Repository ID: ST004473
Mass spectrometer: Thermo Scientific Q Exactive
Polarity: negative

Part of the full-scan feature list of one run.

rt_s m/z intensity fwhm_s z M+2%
1036 328.000 1.5e5 6 - -
1036 226.028 1.4e5 5 - -
1036 491.953 1.4e5 11 - -
1037 180.041 2.3e5 11 - -
1037 247.105 1.4e5 9 - -
1038 505.473 3.1e5 7 - -
1038 197.049 2.0e5 7 - -
1038 734.440 1.9e5 9 - -
1038 140.799 1.8e5 3 - -
1038 329.980 1.7e5 14 - -
1038 120.016 3.3e5 14 - -
1038 860.937 2.1e5 11 - -
1038 533.949 1.7e5 4 - -
1038 265.075 1.6e5 7 - -
1038 745.919 1.6e5 3 - -
1038 137.028 1.6e5 9 - -
1038 500.964 1.3e5 6 - -
1038 905.986 6.6e4 4 - -
1039 553.960 3.0e5 9 - -
1039 676.964 2.9e5 7 - -
1039 602.976 2.5e5 8 - -
1039 655.959 2.3e5 4 - -
1039 561.975 2.2e5 8 - -
1039 660.955 2.1e5 14 - -
1039 120.020 1.9e5 11 - -
1039 799.969 1.6e5 3 - -
1039 109.041 1.2e5 3 - -
1039 83.025 2.2e5 3 - -
1039 590.942 1.4e5 3 - -
1039 447.967 1.3e5 6 - -
1039 541.966 1.3e5 5 - -
1040 422.968 2.1e5 6 - -
1040 245.997 1.7e5 3 - -
1040 223.058 7.7e4 4 - -
1040 345.219 2.9e5 13 - -
1040 652.437 1.6e5 6 - -
1041 224.015 3.6e5 24 - -
1041 428.014 2.8e5 12 - -
1041 770.948 2.7e5 3 - -
1041 248.997 2.5e5 17 - -
1041 775.441 2.4e5 4 - -
1041 764.940 2.4e5 6 - -
1041 942.941 1.7e5 13 - -
1041 292.011 1.6e5 3 - -
1041 606.998 1.6e5 4 - -
1041 101.010 1.5e5 6 - -
1041 630.932 1.4e5 5 - -
1042 140.009 1.5e5 16 - -
1042 696.963 1.1e5 5 - -
1042 659.953 3.9e5 7 2 -
1042 558.455 2.7e5 5 - -
1042 582.981 2.6e5 11 - -
1042 898.447 2.6e5 3 - -
1042 781.001 2.6e5 6 - -
1042 805.452 2.2e5 2 - -
1042 874.987 2.2e5 7 - -
1042 522.954 1.7e5 11 - -
1042 546.962 1.5e5 4 - -
1042 411.253 1.4e5 21 - -
1042 908.918 9.6e4 7 - -
1042 520.973 9.1e4 4 - -
1042 857.935 8.2e4 6 - -
1043 651.937 3.7e5 5 - -
1043 623.983 3.4e5 4 - -
1043 659.979 3.3e5 8 - -
1043 714.955 3.0e5 13 - -
1043 410.003 2.6e5 8 - -
1043 823.958 2.2e5 5 - -
1043 129.092 2.1e5 9 - -
1043 705.986 2.1e5 10 - -
1043 82.003 1.8e5 5 - -
1043 545.480 1.6e5 6 - -
1043 427.300 1.5e5 13 - -
1043 599.945 1.4e5 3 - -
1043 525.469 3.0e5 4 - -
1043 225.994 1.8e5 10 - -
1043 365.964 1.8e5 12 - -
1043 340.990 1.7e5 17 - -
1044 471.985 3.7e5 13 - -
1044 636.994 3.2e5 14 - -
1044 850.524 2.6e5 3 - -
1044 698.997 2.5e5 11 - -
1044 729.946 2.4e5 4 - -
1044 390.001 2.4e5 16 - -
1044 742.958 2.4e5 18 - -
1044 918.979 2.3e5 11 - -
1044 521.969 2.0e5 3 - -
1044 495.006 1.6e5 4 - -
1044 700.954 3.9e5 8 2 -
1044 647.943 3.2e5 2 - -
1044 344.813 2.8e5 12 - -
1044 396.972 2.7e5 17 - -
1044 180.932 2.5e5 8 - -
1044 225.027 2.4e5 17 - -
1044 124.002 2.2e5 6 - -
1044 655.958 2.1e5 12 - -
1044 640.960 1.6e5 6 - -
1044 137.028 8.0e4 5 - -
1045 966.959 3.8e5 17 - -
1045 511.026 3.8e5 8 - -
1045 628.978 3.8e5 13 - -
1045 587.964 3.7e5 2 - -
1045 823.984 1.9e5 17 - -
1045 563.956 1.7e5 5 - -
1045 307.998 1.6e5 13 - -
1045 487.001 1.6e5 3 - -
1045 669.966 3.5e5 6 - -
1045 950.927 3.4e5 12 - -
1045 330.989 3.1e5 19 - -
1045 263.148 2.7e5 4 - -
1045 551.444 2.5e5 11 - -
1045 846.945 2.1e5 4 - -
1045 116.928 2.1e5 6 - -
1045 711.468 1.9e5 6 - -
1045 135.045 1.7e5 7 - -
1045 575.435 1.4e5 4 - -
1045 688.945 8.9e4 6 - -
1046 645.517 3.9e5 8 - -
1046 669.980 3.7e5 9 - -
1046 886.466 3.6e5 10 - -
1046 722.949 3.0e5 10 - -
1046 979.947 2.7e5 6 - -
1046 685.976 2.4e5 7 - -
1046 619.020 2.4e5 12 - -
1047 681.459 4.0e5 14 - -
1047 811.949 1.7e5 10 - -
1047 782.958 3.8e5 13 - -
1047 710.968 3.1e5 11 - -
1047 717.018 3.1e5 10 - -
1047 730.477 2.7e5 8 - -
1047 857.445 2.4e5 11 - -
1047 717.996 1.8e5 6 - -
1047 636.463 1.8e5 14 - -
1047 541.979 1.7e5 8 - -
1047 180.038 1.4e5 8 - -
1047 306.198 8.3e4 5 - -
1048 967.966 4.1e5 12 2 -
1048 603.972 4.0e5 7 - -
1048 676.993 3.9e5 11 - -
1048 674.981 3.6e5 3 - -
1048 493.492 3.0e5 6 - -
1048 942.998 2.8e5 6 - -
1048 824.962 2.6e5 4 - -
1048 756.982 2.1e5 3 - -
1048 210.000 1.6e5 4 - -
1048 504.996 9.5e4 6 - -
1048 673.028 4.1e5 16 - -
1048 955.987 3.9e5 7 2 -
1048 741.956 3.5e5 10 - -
1048 537.016 3.3e5 13 - -
1048 811.979 3.1e5 4 - -
1048 592.977 2.5e5 7 - -
1048 903.505 2.3e5 7 - -
1048 602.977 2.3e5 6 - -
1048 404.998 2.2e5 6 - -
1048 758.968 2.1e5 4 - -
1048 478.974 2.0e5 12 - -
1049 331.000 3.8e5 23 - -
1049 939.446 3.3e5 6 - -
1049 676.965 3.1e5 4 - -
1049 551.975 2.3e5 9 - -
1049 550.618 2.3e5 7 - -
1049 897.497 2.3e5 13 - -
1049 846.969 2.2e5 2 - -
1049 447.967 1.7e5 4 - -
1049 724.985 1.6e5 6 - -
1049 629.480 1.6e5 4 - -
1049 131.091 9.0e4 5 - -
1049 574.554 8.4e4 4 - -
1049 656.461 8.3e4 6 - -
1049 770.977 3.9e5 10 - -
1049 566.470 3.6e5 8 - -
1049 636.493 3.4e5 12 - -
1049 492.006 2.3e5 12 - -
1049 891.025 2.3e5 7 2 -
1049 521.968 2.2e5 6 - -
1049 582.967 2.2e5 9 - -
1049 660.956 1.9e5 3 - -
1049 770.949 1.9e5 4 - -
1049 840.972 1.7e5 5 - -
1049 640.959 9.4e4 4 - -
1050 868.925 4.1e5 18 - -
1050 144.024 3.8e5 24 - -
1050 345.221 3.4e5 14 - -
1050 633.979 2.9e5 4 - -
1050 644.974 2.8e5 4 - -
1050 562.971 2.7e5 8 - -
1050 140.009 1.5e5 6 - -
1050 797.543 9.9e4 3 - -
1050 141.037 3.9e5 3 - -
1050 768.521 3.4e5 6 - -
1050 692.974 2.7e5 21 - -
1050 687.020 2.4e5 2 - -
1050 838.043 2.4e5 4 - -
1050 120.020 2.1e5 6 - -
1050 746.986 2.0e5 6 - -
1051 505.473 4.0e5 15 - -
1051 836.977 3.4e5 22 - -
1051 558.454 3.2e5 4 - -
1051 344.810 3.1e5 16 - -
1051 561.975 2.8e5 11 - -
1051 664.984 2.8e5 21 - -
1051 541.966 2.5e5 5 - -
1051 389.005 2.5e5 6 - -
1051 898.445 2.4e5 8 - -
1051 734.440 1.8e5 3 - -
1051 546.962 1.5e5 3 - -
1052 648.474 4.0e5 14 - -
1052 183.013 3.8e5 32 - -
1052 692.938 3.3e5 9 - -
1052 599.455 3.2e5 8 2 -
1052 813.015 2.2e5 12 - -
1052 688.945 2.1e5 3 - -
1052 908.917 2.1e5 4 - -
1052 796.959 2.0e5 8 - -
1052 647.944 1.7e5 6 - -
1052 426.736 1.6e5 3 - -
1052 212.090 1.5e5 5 - -
1052 410.721 1.5e5 22 - -
1052 328.793 8.0e4 8 - -
1052 717.966 2.7e5 13 - -
1052 120.016 2.5e5 4 - -
1052 141.235 1.9e5 4 - -
1052 155.032 1.8e5 2 - -
1052 264.008 1.7e5 9 - -
1052 696.961 1.4e5 7 - -
1053 577.949 3.7e5 6 - -
1053 630.961 2.9e5 6 - -
1053 442.964 2.6e5 6 - -
1053 130.060 2.5e5 7 - -
1053 525.469 2.3e5 8 - -
1053 575.988 2.2e5 5 - -
1053 245.997 2.0e5 5 - -
1053 413.003 2.0e5 7 - -
1053 778.935 1.8e5 6 - -
1053 563.956 1.8e5 3 - -
1053 606.942 1.6e5 5 - -
1053 764.940 1.6e5 4 - -
1053 180.041 1.5e5 4 - -
1053 548.957 3.6e5 5 - -
1053 610.935 3.0e5 4 - -
1053 248.985 2.7e5 7 - -
1053 569.934 2.6e5 3 - -
1053 121.014 2.4e5 3 - -
1053 744.912 2.2e5 6 - -
1053 517.453 1.8e5 3 - -
1053 422.968 1.7e5 3 - -
1053 322.995 1.5e5 3 - -
1053 565.940 1.1e5 4 - -
1053 592.947 1.0e5 4 - -
1053 203.033 9.3e4 5 - -
1054 614.929 3.0e5 4 - -
1054 528.932 2.9e5 3 - -
1054 493.985 2.7e5 9 - -
1054 533.986 2.7e5 4 - -
1054 495.946 2.6e5 6 - -
1054 826.914 2.0e5 5 - -
1054 682.937 1.8e5 3 - -
1054 227.005 1.5e5 4 - -
1054 591.971 1.5e5 3 - -
1054 496.949 1.4e5 6 - -
1054 307.002 1.2e5 5 - -
1054 606.998 1.1e5 4 - -
1054 96.977 1.1e5 3 - -
1054 447.967 9.9e4 3 - -
1054 141.041 4.0e5 6 - -
1054 466.954 3.8e5 5 - -
1054 411.982 3.2e5 6 - -
1054 696.932 2.5e5 4 - -
1054 157.994 2.3e5 10 - -
1054 662.909 1.8e5 5 - -
1054 508.938 1.2e5 4 - -
1054 728.880 1.2e5 4 - -
1054 451.975 1.2e5 5 - -
1054 533.977 1.2e5 3 - -
1054 452.985 1.1e5 7 - -
1054 328.000 1.1e5 5 - -
1054 362.972 9.1e4 6 - -
1054 361.993 8.1e4 5 - -
1055 158.989 4.0e5 8 - -
1055 232.979 2.5e5 3 - -
1055 532.925 2.4e5 5 - -
1055 412.967 2.4e5 10 - -
1055 450.922 2.3e5 5 - -
1055 518.931 2.1e5 5 - -
1055 600.934 1.8e5 5 - -
1055 646.877 1.6e5 3 - -
1055 446.929 1.3e5 3 - -
1055 572.918 1.1e5 3 - -
1055 426.935 1.1e5 6 - -
1055 435.944 8.2e4 4 - -
1055 157.053 7.7e4 7 - -
1056 101.981 3.8e5 3 - -
1056 384.951 3.8e5 6 - -
1056 564.874 1.7e5 4 - -
1056 487.931 1.5e5 6 - -
1056 173.957 1.3e5 2 - -
1056 140.009 1.1e5 3 - -
1056 427.964 1.0e5 3 - -
1056 174.955 7.6e4 3 - -
1056 196.983 2.4e5 11 - -
1056 436.928 2.3e5 7 - -
1056 580.905 2.2e5 5 - -
1056 232.965 1.5e5 6 - -
1056 388.922 1.5e5 7 - -
1056 498.902 1.3e5 4 - -
1056 137.036 1.1e5 3 - -
1056 328.796 1.0e5 6 - -
1056 490.915 8.0e4 4 - -
1056 99.926 6.4e4 4 - -
1056 156.928 6.3e4 10 - -
1057 144.975 3.8e5 20 - -
1057 458.910 3.7e5 7 - -
1057 302.948 3.5e5 9 - -
1057 98.975 2.8e5 19 - -
1057 354.925 2.1e5 7 - -
1057 330.964 2.1e5 7 - -
1057 329.980 1.9e5 6 - -
1057 326.909 1.5e5 6 - -
1057 482.871 1.5e5 5 - -
1057 314.969 1.4e5 11 - -
1057 280.969 1.1e5 7 - -
1057 380.935 1.1e5 8 - -
1057 262.929 9.4e4 10 - -
1057 344.932 9.3e4 5 - -
1057 542.892 8.6e4 3 - -
1057 264.953 7.9e4 6 - -
1057 180.977 7.2e4 11 - -
1057 287.969 7.0e4 6 - -
1057 240.992 6.9e4 4 - -
1057 460.889 6.3e4 6 - -
1057 353.941 5.4e4 6 - -
1057 346.938 5.1e4 2 - -
1057 142.975 5.0e4 6 - -
1057 138.999 4.7e4 6 - -
1057 416.899 1.9e5 7 - -
1057 101.010 1.2e5 18 - -
1057 410.904 1.1e5 8 - -
1057 369.972 1.0e5 6 - -
1057 408.912 9.6e4 4 - -
1057 283.023 7.8e4 8 - -
1057 378.886 6.1e4 7 - -
1057 522.863 5.6e4 3 - -
1057 352.006 4.7e4 22 - -
1058 276.950 8.2e4 6 - -
1058 84.991 6.3e4 9 - -
1058 114.980 6.3e4 20 - -
1058 220.945 4.0e5 10 - -
1058 95.980 2.8e5 6 - -
1058 306.919 2.1e5 10 - -
1058 346.911 1.0e5 8 - -
1058 242.965 1.0e5 9 - -
1058 164.978 9.1e4 14 - -
1058 320.914 7.9e4 13 - -
1058 436.844 6.1e4 4 - -
1058 370.873 5.8e4 3 - -
1058 158.970 5.2e4 5 - -
1058 122.968 4.5e4 17 - -
1059 286.916 2.5e5 9 - -
1059 272.922 2.0e5 9 - -
1059 198.966 1.5e5 13 - -
1059 248.960 1.3e5 9 - -
1059 202.953 1.2e5 9 - -
1059 182.988 9.9e4 16 - -
1059 389.291 8.8e4 20 - -
1059 438.907 7.8e4 5 - -
1059 347.886 7.2e4 7 - -
1059 330.880 7.0e4 12 - -
1059 412.883 5.6e4 5 - -
1059 474.884 4.7e4 3 - -
1059 381.009 4.6e4 7 - -
1060 334.896 3.1e5 10 - -
1060 181.087 2.2e5 7 - -
1060 400.868 2.0e5 11 - -
1060 224.916 2.0e5 16 - -
1060 201.020 1.9e5 19 - -
1060 206.950 1.7e5 12 - -
1060 244.906 1.4e5 9 - -
1060 356.904 1.1e5 8 - -
1060 312.914 8.8e4 6 - -
1060 198.936 7.2e4 13 - -
1060 310.878 7.1e4 9 - -
1060 238.958 6.2e4 5 - -
1060 367.882 6.2e4 9 - -
1060 328.901 5.7e4 7 - -
1060 342.895 5.6e4 23 - -
1060 494.886 5.3e4 6 - -
1060 350.870 5.3e4 8 - -
1060 123.902 3.4e4 41 - -
1060 214.939 8.7e4 19 - -
1060 80.012 6.6e4 7 - -
1060 440.886 6.5e4 7 - -
1060 220.918 6.1e4 13 - -
1060 283.029 4.6e4 5 - -
1060 284.962 4.5e4 7 - -
1060 272.947 3.8e4 6 - -
1061 298.932 2.0e5 19 - -
1061 99.046 6.7e4 4 - -
1061 179.049 5.6e4 16 - -
1061 612.796 5.1e4 9 - -
